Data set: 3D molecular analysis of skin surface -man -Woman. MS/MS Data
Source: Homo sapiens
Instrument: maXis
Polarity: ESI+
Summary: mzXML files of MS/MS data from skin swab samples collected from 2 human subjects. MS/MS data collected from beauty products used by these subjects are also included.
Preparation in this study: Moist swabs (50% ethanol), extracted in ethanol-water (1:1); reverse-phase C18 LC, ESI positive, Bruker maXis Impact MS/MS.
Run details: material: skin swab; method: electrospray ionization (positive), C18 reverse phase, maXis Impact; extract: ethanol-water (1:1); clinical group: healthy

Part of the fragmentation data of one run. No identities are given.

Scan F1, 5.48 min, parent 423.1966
133.088/9 | 136.140/9 | 195.101/10 | 199.063/12 |
211.133/11 | 233.843/9 | 339.192/9 | 348.931/10 |
350.155/11 | 357.719/10 | 363.726/10 | 397.059/10 |
421.259/24 | 423.200/100

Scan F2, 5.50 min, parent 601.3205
171.107/53 | 187.100/35 | 205.001/35 | 229.098/36 |
273.140/37 | 307.838/38 | 318.215/36 | 397.233/35 |
413.222/50 | 421.314/38 | 465.277/34 | 583.308/100 |
584.315/84 | 599.353/37

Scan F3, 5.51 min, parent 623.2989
105.075/28 | 200.075/25 | 247.126/25 | 307.160/33 |
317.980/36 | 334.090/29 | 335.223/26 | 380.274/29 |
398.226/43 | 426.296/26 | 461.279/25 | 599.613/30 |
621.326/53 | 623.303/100

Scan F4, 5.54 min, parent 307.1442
89.997/31 | 129.068/19 | 171.018/20 | 183.071/18 |
191.041/24 | 227.129/18 | 227.162/19 | 235.095/20 |
262.144/19 | 291.196/35 | 298.147/23 | 299.875/18 |
305.215/18 | 307.144/100

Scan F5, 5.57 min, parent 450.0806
97.060/53 | 164.110/63 | 187.149/58 | 201.053/53 |
240.117/49 | 259.008/48 | 263.124/52 | 285.277/49 |
355.144/55 | 409.738/67 | 436.219/63 | 447.199/51 |
447.250/100 | 447.287/64

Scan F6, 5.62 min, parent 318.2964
91.054/42 | 98.091/36 | 103.994/44 | 146.074/41 |
175.150/44 | 183.915/35 | 196.176/37 | 207.130/36 |
220.241/45 | 228.135/41 | 236.098/42 | 282.299/44 |
300.285/62 | 316.324/100

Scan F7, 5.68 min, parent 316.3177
105.032/13 | 149.063/30 | 167.111/19 | 172.084/16 |
204.201/13 | 219.141/18 | 245.084/12 | 248.875/13 |
263.235/16 | 267.993/13 | 282.277/15 | 294.219/14 |
297.224/13 | 316.322/100

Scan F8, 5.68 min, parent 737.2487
139.040/66 | 184.066/62 | 207.135/78 | 223.098/76 |
224.268/71 | 338.910/62 | 351.206/59 | 404.298/66 |
435.244/87 | 487.183/68 | 632.021/65 | 692.690/60 |
719.397/73 | 735.412/100

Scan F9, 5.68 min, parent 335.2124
109.101/41 | 116.050/40 | 142.939/43 | 151.105/54 |
159.051/42 | 169.032/36 | 205.124/39 | 223.095/39 |
267.127/48 | 272.768/42 | 292.943/40 | 313.204/36 |
319.178/41 | 333.199/100

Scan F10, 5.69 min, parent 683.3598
95.086/46 | 102.081/50 | 125.097/51 | 145.094/46 |
337.120/39 | 372.232/40 | 412.228/39 | 438.193/46 |
549.372/39 | 653.319/39 | 662.390/39 | 664.087/39 |
681.341/100 | 683.362/61

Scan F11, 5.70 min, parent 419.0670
135.002/8 | 206.024/13 | 207.032/9 | 236.924/9 |
261.864/9 | 283.144/8 | 305.189/10 | 347.123/8 |
357.207/10 | 364.231/9 | 402.184/8 | 417.214/8 |
417.242/11 | 419.072/100

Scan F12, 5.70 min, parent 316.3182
104.971/8 | 149.057/6 | 149.137/10 | 161.131/9 |
216.143/6 | 236.076/10 | 259.130/10 | 263.755/7 |
281.215/10 | 281.305/7 | 282.123/8 | 300.292/8 |
314.171/9 | 316.320/100

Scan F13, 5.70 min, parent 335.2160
140.938/23 | 173.951/19 | 203.071/12 | 220.927/20 |
264.933/21 | 267.163/15 | 273.123/22 | 289.154/26 |
289.208/14 | 298.959/13 | 322.136/16 | 333.225/15 |
333.235/13 | 335.218/100

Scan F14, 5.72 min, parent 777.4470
129.068/40 | 159.843/36 | 307.192/37 | 348.199/44 |
349.195/44 | 437.186/100 | 438.188/61 | 439.189/45 |
445.287/42 | 580.536/47 | 662.477/37 | 775.222/38 |
775.409/57 | 775.446/44

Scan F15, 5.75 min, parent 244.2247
109.095/17 | 113.948/17 | 135.054/21 | 140.902/16 |
141.096/20 | 160.989/23 | 165.068/18 | 183.184/19 |
186.947/19 | 196.181/19 | 211.061/17 | 226.185/17 |
227.198/33 | 244.228/100

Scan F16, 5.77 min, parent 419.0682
120.031/9 | 151.115/8 | 210.162/9 | 360.215/10 |
361.130/9 | 369.021/8 | 383.330/9 | 383.934/9 |
385.230/9 | 399.203/9 | 400.222/10 | 413.251/9 |
416.762/8 | 419.071/100

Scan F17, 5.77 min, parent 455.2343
84.048/67 | 123.083/79 | 125.092/69 | 215.806/78 |
226.128/72 | 243.094/67 | 252.091/76 | 265.081/67 |
309.180/79 | 323.212/72 | 342.175/86 | 383.198/100 |
407.270/98 | 439.285/74

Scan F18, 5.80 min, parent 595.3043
109.110/40 | 318.236/45 | 349.188/41 | 356.933/41 |
396.152/36 | 450.215/36 | 466.165/51 | 471.017/42 |
492.231/35 | 503.243/36 | 557.299/38 | 563.826/42 |
593.314/38 | 595.306/100

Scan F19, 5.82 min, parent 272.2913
84.061/11 | 108.085/15 | 109.866/9 | 125.099/11 |
158.963/15 | 181.156/12 | 203.059/14 | 206.031/15 |
231.793/11 | 232.883/16 | 253.284/10 | 257.777/11 |
270.317/58 | 272.294/100

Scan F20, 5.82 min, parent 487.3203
175.851/35 | 231.170/33 | 237.182/28 | 272.115/35 |
308.103/28 | 333.654/31 | 334.094/42 | 362.398/27 |
418.740/32 | 467.271/27 | 479.199/36 | 484.792/27 |
485.344/28 | 487.327/100

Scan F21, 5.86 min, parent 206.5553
105.035/100 | 116.052/53 | 160.986/71 | 161.994/45 |
176.047/45 | 176.890/53 | 177.030/60 | 178.969/51 |
179.001/34 | 186.040/55 | 195.051/71 | 195.811/22 |
196.042/62

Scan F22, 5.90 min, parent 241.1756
163.077/11 | 164.078/13 | 193.074/15 | 199.131/11 |
225.178/7 | 241.175/100

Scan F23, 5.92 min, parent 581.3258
131.081/27 | 145.063/27 | 161.098/35 | 291.239/29 |
311.123/64 | 313.125/28 | 336.817/30 | 337.101/31 |
339.144/31 | 340.131/37 | 381.832/33 | 451.123/30 |
579.339/40 | 581.320/100

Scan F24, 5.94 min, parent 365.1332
144.955/14 | 161.096/16 | 227.051/14 | 233.141/15 |
278.143/14 | 308.078/14 | 325.948/18 | 331.259/14 |
332.706/16 | 341.171/14 | 349.195/17 | 360.147/14 |
363.179/14 | 365.135/100

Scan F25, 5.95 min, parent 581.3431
120.055/49 | 281.141/53 | 310.217/51 | 311.127/53 |
324.118/53 | 439.277/49 | 445.119/61 | 495.300/59 |
539.259/49 | 565.345/54 | 578.270/52 | 578.339/59 |
579.248/68 | 579.346/100

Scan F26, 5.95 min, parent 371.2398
121.876/11 | 125.098/14 | 127.110/19 | 171.102/15 |
172.105/12 | 179.003/12 | 215.938/11 | 221.821/16 |
227.123/21 | 228.139/15 | 312.120/12 | 333.276/12 |
369.260/12 | 371.244/100

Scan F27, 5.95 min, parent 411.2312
165.089/9 | 185.132/8 | 193.008/10 | 250.092/9 |
271.143/9 | 277.184/8 | 283.070/9 | 309.243/8 |
336.218/8 | 373.185/10 | 375.272/10 | 409.196/10 |
409.235/8 | 411.232/100

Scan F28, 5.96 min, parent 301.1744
152.076/7 | 173.993/6 | 192.817/7 | 226.224/6 |
231.100/9 | 245.085/7 | 249.907/8 | 257.301/6 |
258.247/6 | 284.167/6 | 284.204/6 | 284.296/6 |
299.218/10 | 301.179/100

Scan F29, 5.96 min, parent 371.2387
127.111/21 | 144.943/22 | 153.089/31 | 171.099/25 |
177.051/27 | 205.189/27 | 208.999/31 | 227.060/25 |
267.062/22 | 314.106/35 | 351.122/25 | 354.650/22 |
369.262/22 | 371.241/100

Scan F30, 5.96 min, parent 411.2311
121.148/12 | 135.049/10 | 181.130/12 | 223.131/10 |
270.132/10 | 301.184/10 | 307.335/9 | 323.198/14 |
335.150/9 | 356.238/10 | 367.181/10 | 376.252/12 |
409.218/11 | 411.233/100

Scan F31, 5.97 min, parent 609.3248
185.997/16 | 223.104/20 | 306.139/20 | 322.104/18 |
324.118/16 | 337.110/19 | 360.136/18 | 391.243/16 |
435.248/18 | 517.325/18 | 593.343/17 | 606.854/17 |
607.332/22 | 609.323/100

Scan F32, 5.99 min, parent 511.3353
190.168/19 | 259.246/20 | 276.188/20 | 283.178/29 |
325.234/20 | 326.265/20 | 429.339/20 | 448.237/22 |
467.280/20 | 495.695/25 | 503.261/20 | 509.317/24 |
509.356/22 | 511.337/100

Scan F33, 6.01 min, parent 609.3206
227.123/30 | 247.158/31 | 292.837/33 | 305.186/28 |
337.104/51 | 337.153/46 | 367.058/36 | 401.190/28 |
449.181/27 | 527.445/28 | 547.345/31 | 594.361/31 |
607.329/30 | 609.318/100

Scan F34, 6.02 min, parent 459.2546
146.001/20 | 226.946/18 | 237.231/19 | 263.244/20 |
344.184/25 | 351.113/20 | 391.199/20 | 393.217/19 |
414.158/21 | 426.913/21 | 441.294/22 | 442.285/21 |
457.187/20 | 459.259/100

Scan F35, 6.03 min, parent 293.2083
131.081/48 | 151.108/41 | 192.149/27 | 195.101/41 |
211.133/46 | 219.211/42 | 223.132/67 | 230.202/34 |
247.170/33 | 249.139/32 | 273.215/28 | 277.212/40 |
291.198/35 | 293.208/100

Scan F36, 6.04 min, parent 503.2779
163.075/48 | 221.119/46 | 222.198/32 | 277.074/38 |
344.155/41 | 377.190/35 | 399.159/40 | 457.789/43 |
467.330/33 | 473.278/35 | 497.401/39 | 500.291/47 |
501.329/36 | 503.284/100

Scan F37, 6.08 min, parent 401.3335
106.956/11 | 157.015/13 | 166.085/13 | 179.096/11 |
250.980/11 | 270.256/11 | 282.278/65 | 283.283/19 |
284.293/12 | 285.062/12 | 306.153/11 | 307.174/11 |
347.170/16 | 401.336/100

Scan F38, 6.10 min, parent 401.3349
107.096/26 | 119.087/27 | 136.919/29 | 171.038/26 |
217.033/40 | 217.191/29 | 256.930/30 | 259.151/33 |
261.120/36 | 282.277/44 | 343.232/27 | 370.153/36 |
399.258/54 | 401.335/100

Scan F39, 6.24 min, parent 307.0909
105.030/36 | 129.063/30 | 163.076/62 | 191.096/22 |
220.141/27 | 235.166/33 | 237.105/35 | 263.205/38 |
265.023/25 | 290.146/29 | 291.192/43 | 305.151/22 |
305.220/50 | 307.095/100

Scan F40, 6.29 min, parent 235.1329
135.125/37 | 165.053/38 | 215.024/48 | 233.075/36 |
235.133/100

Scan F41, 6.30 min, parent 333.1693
107.088/24 | 144.008/41 | 149.057/30 | 253.220/100 |
254.223/22 | 255.103/45 | 275.184/45 | 287.185/34 |
313.169/38 | 314.149/48 | 316.673/19 | 317.708/30 |
331.140/27 | 331.210/23

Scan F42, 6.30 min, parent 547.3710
135.054/38 | 187.150/29 | 248.148/31 | 321.808/33 |
331.140/29 | 335.234/35 | 356.144/30 | 357.238/30 |
392.082/35 | 477.241/29 | 508.203/30 | 512.380/63 |
529.387/100 | 538.156/33

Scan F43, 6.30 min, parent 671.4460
141.078/70 | 187.114/58 | 197.128/54 | 343.274/68 |
349.203/72 | 355.147/98 | 360.099/58 | 437.294/63 |
487.285/56 | 576.267/72 | 595.325/60 | 668.364/63 |
669.415/65 | 671.443/100

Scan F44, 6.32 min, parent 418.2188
142.861/39 | 154.934/43 | 202.125/26 | 216.925/26 |
219.808/30 | 239.234/29 | 275.098/34 | 335.194/34 |
370.220/24 | 385.747/26 | 401.255/33 | 415.274/23 |
416.272/27 | 418.217/100

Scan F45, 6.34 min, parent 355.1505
88.919/26 | 99.065/33 | 173.096/30 | 248.863/41 |
250.111/26 | 263.231/26 | 295.280/30 | 301.179/32 |
312.246/38 | 313.182/32 | 331.190/28 | 331.320/33 |
334.181/32 | 355.149/100

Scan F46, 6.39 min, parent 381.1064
163.120/32 | 180.006/26 | 210.059/40 | 233.116/30 |
267.163/33 | 298.839/27 | 313.158/45 | 330.676/35 |
340.678/36 | 358.702/44 | 362.182/27 | 379.199/29 |
379.250/30 | 381.109/100

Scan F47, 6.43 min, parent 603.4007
126.100/73 | 133.097/79 | 243.063/82 | 253.145/63 |
265.146/79 | 299.152/66 | 309.180/74 | 318.176/100 |
350.170/63 | 368.142/73 | 412.241/69 | 515.284/89 |
539.795/65 | 601.828/74

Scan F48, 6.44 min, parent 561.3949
221.084/59 | 249.142/69 | 263.118/68 | 295.144/64 |
332.092/74 | 369.124/65 | 439.285/61 | 492.911/66 |
526.591/66 | 544.376/73 | 559.147/64 | 559.338/61 |
559.355/82 | 561.391/100

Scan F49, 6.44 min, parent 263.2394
79.923/31 | 95.038/4 | 130.072/35 | 140.839/25 |
227.111/26 | 245.223/30 | 260.802/24 | 260.995/31 |
261.031/20 | 261.114/100 | 263.240/28

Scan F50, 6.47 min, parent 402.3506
179.067/19 | 209.162/18 | 226.865/15 | 238.154/16 |
242.080/15 | 276.975/15 | 283.262/64 | 284.257/15 |
284.280/19 | 292.194/18 | 327.188/19 | 343.217/16 |
396.218/24 | 402.355/100

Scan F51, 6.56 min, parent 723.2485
76.072/6 | 124.996/5 | 249.038/4 | 252.249/4 |
353.226/4 | 380.708/4 | 381.065/4 | 381.108/100 |
382.109/25 | 383.110/20 | 384.101/4 | 437.305/4 |
525.280/4 | 721.425/4

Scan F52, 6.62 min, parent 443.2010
105.038/12 | 125.054/14 | 159.116/11 | 163.848/12 |
170.108/15 | 176.017/15 | 227.199/11 | 288.920/11 |
309.204/15 | 363.238/12 | 389.311/12 | 403.073/13 |
441.180/11 | 443.204/100

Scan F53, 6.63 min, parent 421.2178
181.100/14 | 216.930/18 | 221.143/15 | 311.153/13 |
339.851/14 | 340.828/14 | 341.262/100 | 342.269/17 |
343.294/17 | 419.167/15 | 419.199/14 | 419.277/13 |
419.350/14 | 421.221/50

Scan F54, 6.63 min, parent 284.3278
123.114/19 | 149.091/13 | 170.984/12 | 191.145/16 |
191.181/15 | 195.237/13 | 197.147/20 | 237.209/12 |
245.015/21 | 245.801/12 | 246.228/16 | 254.721/15 |
265.736/12 | 284.328/100

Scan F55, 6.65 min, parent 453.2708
100.110/26 | 209.125/25 | 227.192/25 | 234.087/25 |
269.043/28 | 321.236/31 | 324.215/25 | 339.181/27 |
362.216/24 | 371.154/48 | 443.299/29 | 451.251/75 |
451.355/28 | 453.272/100

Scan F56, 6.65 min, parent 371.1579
108.035/29 | 169.087/21 | 176.057/18 | 183.093/18 |
197.083/17 | 227.117/19 | 249.101/20 | 301.280/20 |
316.194/21 | 346.218/19 | 349.675/25 | 351.292/23 |
351.363/20 | 371.157/100

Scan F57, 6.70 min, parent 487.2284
107.086/10 | 142.079/11 | 177.115/14 | 199.097/10 |
223.196/13 | 235.130/10 | 252.044/10 | 310.308/10 |
339.233/12 | 373.131/12 | 409.328/12 | 432.227/14 |
485.288/11 | 487.230/100

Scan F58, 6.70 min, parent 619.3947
121.879/15 | 141.092/15 | 147.081/13 | 241.833/14 |
258.138/13 | 335.701/14 | 339.156/18 | 428.148/13 |
433.303/13 | 486.095/13 | 551.306/13 | 573.332/13 |
617.364/16 | 619.402/100

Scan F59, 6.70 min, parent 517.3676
98.919/15 | 170.103/17 | 192.872/17 | 227.131/17 |
277.012/17 | 289.188/17 | 358.201/15 | 408.174/17 |
408.270/16 | 481.363/24 | 512.276/18 | 514.251/18 |
515.355/16 | 517.371/100

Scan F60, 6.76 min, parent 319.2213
124.907/19 | 170.069/14 | 284.059/12 | 301.207/12 |
316.675/11 | 317.175/7 | 319.221/100

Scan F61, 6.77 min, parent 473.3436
199.122/25 | 291.150/25 | 294.235/26 | 309.277/28 |
320.223/28 | 368.168/26 | 389.009/28 | 418.222/30 |
425.220/26 | 456.903/29 | 470.381/25 | 470.688/38 |
471.342/31 | 473.339/100

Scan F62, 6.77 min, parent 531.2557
110.997/30 | 133.092/43 | 142.939/35 | 217.127/30 |
257.249/28 | 284.188/39 | 305.223/34 | 307.806/28 |
361.205/27 | 371.257/28 | 403.110/29 | 452.364/30 |
529.326/35 | 531.255/100

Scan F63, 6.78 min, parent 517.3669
98.095/50 | 157.099/51 | 193.126/66 | 203.178/59 |
208.150/53 | 212.077/68 | 277.184/53 | 327.228/51 |
333.192/71 | 481.362/100 | 498.334/63 | 510.321/72 |
515.286/55 | 515.376/54

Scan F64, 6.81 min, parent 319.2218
128.826/8 | 149.845/2 | 155.911/7 | 212.031/8 |
230.081/8 | 231.857/7 | 238.108/10 | 264.010/5 |
265.286/2 | 281.141/10 | 289.902/6 | 290.733/10 |
317.218/12 | 319.226/100

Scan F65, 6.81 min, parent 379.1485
120.040/9 | 149.806/9 | 167.071/15 | 227.093/11 |
265.172/9 | 293.215/8 | 316.909/9 | 319.231/8 |
342.215/9 | 357.162/10 | 363.289/12 | 377.278/10 |
377.301/9 | 379.153/100

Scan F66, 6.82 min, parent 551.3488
119.082/33 | 140.084/42 | 142.060/44 | 187.073/34 |
189.033/36 | 210.180/34 | 243.128/32 | 408.297/36 |
510.915/37 | 527.267/31 | 533.315/34 | 534.375/33 |
549.333/41 | 551.351/100

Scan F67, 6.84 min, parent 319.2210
133.085/18 | 158.006/14 | 162.930/13 | 210.108/11 |
276.197/11 | 317.118/9 | 317.271/8 | 319.224/100

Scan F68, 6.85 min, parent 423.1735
163.059/11 | 169.092/15 | 183.217/10 | 222.842/12 |
288.007/11 | 310.918/10 | 313.221/14 | 339.225/14 |
365.211/14 | 420.293/14 | 421.267/17 | 421.300/23 |
421.328/12 | 423.179/100

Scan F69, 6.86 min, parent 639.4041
159.121/12 | 376.201/12 | 397.154/12 | 467.311/20 |
469.307/12 | 540.419/16 | 561.399/14 | 562.389/20 |
593.352/13 | 599.837/12 | 607.314/16 | 607.358/12 |
636.060/13 | 639.407/100

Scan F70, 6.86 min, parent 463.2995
133.888/10 | 178.998/8 | 286.762/7 | 296.144/6 |
299.028/6 | 319.231/6 | 327.045/8 | 377.197/11 |
411.319/7 | 431.763/7 | 439.264/6 | 461.206/6 |
461.299/7 | 463.299/100

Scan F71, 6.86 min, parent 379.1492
105.071/15 | 113.095/11 | 120.055/15 | 206.080/11 |
239.129/11 | 295.185/13 | 295.230/13 | 299.889/17 |
303.189/12 | 326.196/19 | 345.685/9 | 377.227/14 |
377.271/10 | 379.147/100

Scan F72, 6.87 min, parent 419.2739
105.036/10 | 159.830/7 | 172.016/7 | 289.164/6 |
293.840/8 | 295.168/10 | 298.790/7 | 299.128/9 |
333.163/7 | 362.216/7 | 391.431/10 | 400.349/7 |
417.254/11 | 419.276/100

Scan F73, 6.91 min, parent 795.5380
348.124/8 | 470.326/7 | 483.329/8 | 494.193/8 |
553.359/7 | 572.321/9 | 625.807/8 | 651.417/7 |
675.456/9 | 792.438/10 | 792.614/7 | 793.453/7 |
793.495/9 | 795.543/100

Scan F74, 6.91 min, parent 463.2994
144.080/15 | 166.085/12 | 210.113/13 | 221.134/13 |
228.066/14 | 232.130/12 | 311.150/12 | 370.165/13 |
373.220/16 | 430.275/13 | 431.763/12 | 457.317/12 |
461.232/12 | 463.303/100

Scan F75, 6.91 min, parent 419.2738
106.038/15 | 151.894/15 | 187.149/16 | 232.139/17 |
276.333/15 | 276.724/26 | 305.982/15 | 329.201/17 |
362.178/18 | 387.249/15 | 401.293/18 | 404.154/16 |
417.299/17 | 419.274/100

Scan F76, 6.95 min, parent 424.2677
209.119/5 | 265.257/6 | 326.185/6 | 338.225/6 |
340.711/6 | 348.700/5 | 365.177/5 | 405.335/6 |
413.281/6 | 413.774/5 | 421.272/8 | 422.286/8 |
422.317/8 | 424.271/100

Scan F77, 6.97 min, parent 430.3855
109.062/3 | 131.097/3 | 273.192/3 | 282.271/3 |
311.295/33 | 312.296/14 | 345.260/3 | 363.298/3 |
399.223/4 | 416.251/3 | 427.760/4 | 428.159/9 |
428.374/5 | 430.389/100

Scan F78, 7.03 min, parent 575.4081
133.099/4 | 181.030/4 | 215.093/4 | 270.894/6 |
289.191/4 | 367.199/6 | 385.183/4 | 412.365/4 |
444.808/4 | 528.007/4 | 553.644/5 | 566.725/3 |
573.602/4 | 575.412/100

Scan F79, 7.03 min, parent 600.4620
117.112/23 | 133.088/29 | 177.115/23 | 227.234/26 |
229.206/25 | 327.188/24 | 368.298/24 | 398.261/24 |
484.195/30 | 583.445/45 | 584.430/23 | 597.446/66 |
597.504/31 | 600.463/100

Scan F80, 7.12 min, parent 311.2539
93.071/24 | 103.053/21 | 109.099/23 | 116.003/20 |
156.989/20 | 191.083/34 | 193.152/19 | 197.144/23 |
265.260/23 | 309.126/22 | 309.183/24 | 309.197/22 |
309.207/20 | 311.255/100

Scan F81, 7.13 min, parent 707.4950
107.084/7 | 117.013/8 | 246.214/7 | 303.214/7 |
366.140/7 | 369.258/8 | 439.252/7 | 443.324/7 |
477.301/7 | 495.380/7 | 664.769/8 | 704.701/7 |
705.403/8 | 707.491/100

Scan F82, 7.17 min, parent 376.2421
195.122/14 | 196.123/18 | 197.125/16 | 231.136/16 |
263.138/19 | 271.248/14 | 277.148/14 | 294.936/14 |
308.120/15 | 317.995/16 | 347.182/18 | 358.227/14 |
374.208/13 | 376.247/100

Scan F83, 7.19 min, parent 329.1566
77.909/30 | 85.065/39 | 109.101/37 | 111.008/62 |
129.019/98 | 139.002/100 | 157.013/85 | 184.985/28 |
185.078/65 | 186.092/34 | 203.144/32 | 213.078/29 |
217.034/45 | 259.167/51

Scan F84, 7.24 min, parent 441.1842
105.075/12 | 193.212/13 | 240.149/10 | 247.214/10 |
248.000/10 | 265.257/10 | 325.732/11 | 338.177/12 |
347.230/13 | 416.746/12 | 420.024/11 | 438.263/10 |
438.376/11 | 441.189/100

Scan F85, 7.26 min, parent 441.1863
93.069/16 | 97.066/19 | 161.814/18 | 209.117/17 |
250.145/16 | 364.238/17 | 368.704/18 | 398.917/17 |
400.871/18 | 406.321/26 | 418.255/18 | 425.380/36 |
438.789/24 | 441.191/100

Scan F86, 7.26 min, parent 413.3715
129.086/59 | 157.094/54 | 202.153/59 | 269.765/59 |
305.147/78 | 326.005/57 | 345.230/62 | 353.279/69 |
387.358/62 | 394.205/59 | 395.366/100 | 397.178/58 |
411.207/68 | 413.375/77

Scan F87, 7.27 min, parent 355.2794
165.017/11 | 181.001/10 | 190.934/14 | 202.997/9 |
243.097/10 | 269.167/11 | 296.270/9 | 312.369/10 |
313.291/11 | 314.882/9 | 331.288/10 | 335.303/8 |
353.283/9 | 355.282/100

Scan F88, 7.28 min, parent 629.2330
153.064/70 | 211.148/65 | 215.111/70 | 249.174/70 |
405.311/60 | 425.210/70 | 449.295/65 | 469.295/71 |
559.316/79 | 563.362/70 | 611.412/65 | 626.370/92 |
626.405/98 | 627.403/100

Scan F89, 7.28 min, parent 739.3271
223.133/31 | 276.075/29 | 337.105/43 | 339.115/33 |
407.229/29 | 425.217/100 | 426.219/41 | 508.290/38 |
659.806/34 | 725.426/31 | 735.490/51 | 735.598/29 |
736.482/46 | 737.497/57

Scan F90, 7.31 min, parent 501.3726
178.094/32 | 213.125/34 | 221.051/47 | 226.956/72 |
261.114/36 | 264.159/40 | 320.865/44 | 378.680/33 |
409.127/38 | 457.274/37 | 465.774/38 | 483.364/30 |
499.379/32 | 501.376/100

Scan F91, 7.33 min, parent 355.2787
123.928/9 | 129.077/5 | 131.086/6 | 151.911/5 |
183.106/8 | 235.120/6 | 295.283/6 | 313.290/7 |
331.297/6 | 332.020/6 | 333.312/7 | 345.374/8 |
347.252/6 | 355.283/100
